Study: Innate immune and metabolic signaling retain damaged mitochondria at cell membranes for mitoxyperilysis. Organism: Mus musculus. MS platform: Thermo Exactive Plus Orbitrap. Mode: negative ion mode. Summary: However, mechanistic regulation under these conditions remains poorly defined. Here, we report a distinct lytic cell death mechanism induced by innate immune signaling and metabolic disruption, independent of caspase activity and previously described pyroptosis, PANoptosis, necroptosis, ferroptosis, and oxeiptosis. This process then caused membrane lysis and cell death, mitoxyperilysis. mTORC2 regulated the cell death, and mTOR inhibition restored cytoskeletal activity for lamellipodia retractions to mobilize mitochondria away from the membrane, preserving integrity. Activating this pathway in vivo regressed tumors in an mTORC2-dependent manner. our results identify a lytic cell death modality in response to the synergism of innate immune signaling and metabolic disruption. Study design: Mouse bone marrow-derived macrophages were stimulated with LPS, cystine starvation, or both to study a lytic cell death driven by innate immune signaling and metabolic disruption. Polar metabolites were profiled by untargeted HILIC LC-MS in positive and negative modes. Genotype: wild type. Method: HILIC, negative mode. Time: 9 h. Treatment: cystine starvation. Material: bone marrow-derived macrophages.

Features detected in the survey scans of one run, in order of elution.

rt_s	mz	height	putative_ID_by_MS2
1041	692.0750	2.8e6
1041	259.0909	2.4e6
1041	774.0790	1.8e6
1043	382.1356	3.1e6
1043	179.0561	2.8e6
1043	241.0805	2.0e6
1043	263.0771	2.0e6
1043	159.0775	1.9e6
1043	363.0909	1.6e6
1046	170.0435	1.2e7
1046	416.0526	5.1e6
1046	334.0496	4.6e6
1046	498.0554	4.6e6
1046	88.0402	4.4e6
1046	580.0592	4.2e6
1046	662.0630	4.0e6
1046	271.0910	3.2e6
1046	281.0877	3.1e6
1046	744.0666	3.0e6
1046	189.0882	2.8e6
1046	246.1094	2.6e6
1046	442.1566	2.4e6
1046	303.0696	2.1e6
1046	221.0667	1.6e6
1046	252.0463	1.5e6
1046	60.0167	1.5e6
1046	524.1588	1.3e6
1046	445.1575	1.3e6
1050	156.0279	1.4e7
1050	74.0244	7.8e6
1050	648.0476	5.8e6
1052	402.0371	9.5e6
1052	484.0398	8.5e6
1052	566.0436	7.8e6
1052	320.0339	7.4e6
1052	730.0515	5.2e6
1052	238.0308	2.5e6
1052	812.0554	2.4e6
1052	243.0597	1.3e6
1055	60.0167	1.7e6
1059	306.0764	2.0e7
1059	146.0459	9.9e6
1059	191.0674	7.4e6
1059	328.0584	5.9e6
1059	432.0434	5.0e6
1059	410.0616	4.9e6
1059	514.0460	4.5e6
1059	273.0702	3.5e6
1059	596.0498	3.4e6
1059	350.0404	3.2e6
1059	678.0555	2.6e6
1059	496.0396	1.9e6
1059	760.0593	1.8e6
1059	128.0354	1.2e6
1062	168.0279	4.4e6
1062	578.0434	2.5e6
1062	250.0307	2.4e6
1062	660.0474	1.9e6
1062	742.0512	1.4e6
1062	332.0339	1.4e6
1062	414.0371	1.3e6
1064	143.0211	4.0e6
1064	232.0937	2.4e6
1064	60.0166	2.0e6
1066	316.1166	8.7e6	C8H20NO6P [M+CH3COO]-
1066	242.0798	4.5e6	C7H17NO6P-
1066	398.1198	2.9e6
1066	480.1225	2.1e6
1066	562.1263	1.8e6
1066	726.1342	1.7e6
1066	644.1304	1.5e6
1066	808.1381	1.3e6
1069	399.1443	5.1e6
1069	481.1471	1.6e6
1069	555.0777	1.4e6
1071	227.0650	8.7e6
1071	145.0619	8.1e6	C5H9N2O3-
1071	323.0285	5.6e6
1071	347.0399	3.3e6
1071	558.0651	2.2e6
1071	391.0711	1.7e6
1071	580.0468	1.6e6
1071	473.0737	1.3e6
1071	309.0679	1.3e6
1073	282.9576	2.0e7
1073	364.9609	1.5e7
1073	446.9638	1.1e7
1073	528.9663	7.2e6
1073	346.0558	6.8e6	C10H13N5O7P-
1073	610.9717	4.4e6
1073	714.9575	3.3e6
1073	632.9536	3.2e6
1073	132.0303	2.9e6
1073	796.9615	2.7e6
1073	878.9657	1.8e6
1073	692.9759	1.5e6
1073	550.9482	1.2e6
1076	96.9696	1.8e7
1076	178.9728	1.1e7
1076	78.9588	4.6e6
1076	229.0117	3.3e6
1076	260.9755	3.3e6
1076	175.0724	2.9e6
1076	218.0782	2.7e6
1076	257.0753	2.3e6
1078	302.5335	8.8e6
1078	200.9546	2.4e6
1078	313.5243	2.3e6
1078	628.0578	1.7e6
1080	186.0385	2.9e7
1080	104.0353	1.3e7
1080	432.0477	5.7e6
1080	350.0446	5.7e6
1080	514.0502	4.9e6
1080	596.0538	3.7e6
1080	268.0412	3.4e6
1080	678.0594	3.0e6
1080	760.0636	2.2e6
1080	231.0597	2.1e6
1080	216.0989	1.6e6
1082	241.0941	1.3e6
1085	214.0487	1.2e7
1085	296.0516	3.0e6
1085	460.0574	1.4e6
1089	213.0493	1.9e6
1089	131.0462	1.9e6
1092	613.1417	2.6e6
1094	202.0833	1.7e6
1098	322.0444	1.3e6
1101	96.9601	2.2e7
1101	200.9452	1.9e7
1101	282.9482	1.5e7
1101	364.9515	1.0e7
1101	446.9544	8.0e6
1101	528.9566	6.4e6
1101	610.9619	4.3e6
1101	692.9652	2.9e6
1101	565.0481	2.6e6
1101	587.0299	2.2e6
1101	774.9699	2.1e6
1101	282.0201	2.1e6
1101	178.9632	2.0e6
1101	118.9420	1.8e6
1101	669.0337	1.7e6
1101	856.9741	1.4e6
1101	233.0778	1.3e6
1103	362.0507	9.8e6
1103	384.0327	1.6e6
1105	179.0562	2.6e7
1105	239.0772	8.5e6	C8H15O8-
1105	161.0456	1.5e6
1108	232.0103	2.4e6
1108	78.9588	2.3e6
1112	333.0592	3.5e6	C9H18O11P-
1122	445.0529	2.0e6
1124	60.0168	2.0e6
1124	118.9695	1.6e6
1140	300.0007	1.3e6
1145	318.5117	1.4e6
1148	307.1145	2.3e6
1148	389.1178	1.7e6
1159	490.0057	1.3e6
1162	408.0030	2.2e6
1169	325.9999	3.8e6
1169	78.9588	2.9e6
1169	60.0167	2.3e6
1169	304.0179	2.0e6
1169	319.5662	1.3e6
1171	222.0149	5.7e6
1176	305.0684	2.4e7
1176	316.0597	1.1e7
1176	140.0120	8.4e6
1176	327.0506	7.3e6
1176	611.1465	4.2e6
1176	633.1281	3.4e6
1176	677.0934	3.1e6
1176	78.9588	2.9e6
1176	655.1098	2.6e6
1176	316.5614	1.9e6
1176	306.0665	1.6e6
1176	368.0522	1.5e6
1178	333.0285	4.8e6
1178	344.0195	2.5e6
1178	334.0262	1.9e6
1178	260.1362	1.4e6
1186	274.1519	1.5e6	C10H20N5O4-
1188	747.2697	3.0e6
1193	232.1302	2.4e6
1193	314.1332	1.2e6
1205	273.1567	3.6e6	C11H21N4O4-
1215	746.2856	2.7e6
1215	246.1458	2.2e6
1217	134.0473	1.3e6
1220	260.1362	5.7e6
1222	216.1354	3.2e6	C9H18N3O3-
1222	154.0623	1.8e6	histidine, C6H9N3O2 [M-H]-
1227	274.1408	1.6e6	C11H20N3O5-
1229	217.0031	3.1e6
1229	742.2201	1.4e6	C26H45ClNO21-
1232	242.0799	3.4e6	C7H17NO6P-
1234	168.0432	4.9e6
1234	244.1415	2.4e6
1234	78.9588	2.2e6
1242	134.8655	3.1e6
1242	132.8680	3.1e6
1242	494.6728	3.0e6
1242	273.1567	1.7e6
1244	232.1303	2.5e6
1247	191.0199	1.6e6	Citric acid, C6H8O7 [M-H]-
1249	487.6649	3.9e6
1252	216.1354	9.2e6
1259	452.1887	1.8e6	C17H30N3O11-
1259	259.1410	1.6e6	C10H19N4O4-
1284	614.2432	1.5e6
1297	458.6623	1.8e6
1299	202.1198	4.8e6
1311	503.1802	3.4e6
1311	494.1562	1.5e6
1334	125.8998	1.4e6
1346	145.0983	3.0e7
1349	173.1044	1.8e7	C6H14N4O2 [M-H]-
1349	131.0826	6.2e6	C5H11N2O2-
1364	197.8080	1.9e6
1364	195.8109	1.5e6
1366	160.8422	1.1e7
1366	162.8392	1.1e7
1366	164.8362	3.3e6
1366	123.9021	1.8e6
1369	323.1460	7.8e6	C12H23N2O8-
1401	83.0249	2.2e6
1411	68.0137	1.9e6
1448	234.9757	5.2e6
1448	231.9785	1.6e6
1473	232.9754	9.3e6
1696	201.0256	1.1e7
1848	217.0030	7.2e6
2314	72.9928	1.5e6
2314	117.0194	1.2e6	C4H5O4-
2501	75.0084	7.5e6
2501	72.9928	1.4e6
2511	293.1758	9.0e6
2511	98.0248	2.7e6	C4H4NO2-
2518	83.0249	4.5e6
2518	68.0138	2.0e6
2521	106.0411	1.5e6
2521	227.2018	1.3e6
2521	109.0408	1.3e6	C5H5N2O-
2526	255.2329	1.0e7
2531	134.8654	5.7e6
2531	132.8679	5.3e6
2531	283.2642	1.4e6
2540	223.7982	3.1e6
2540	221.8005	2.0e6
2540	136.8628	2.0e6
2540	225.7959	1.7e6
2550	160.8422	4.0e6
2550	162.8392	3.7e6
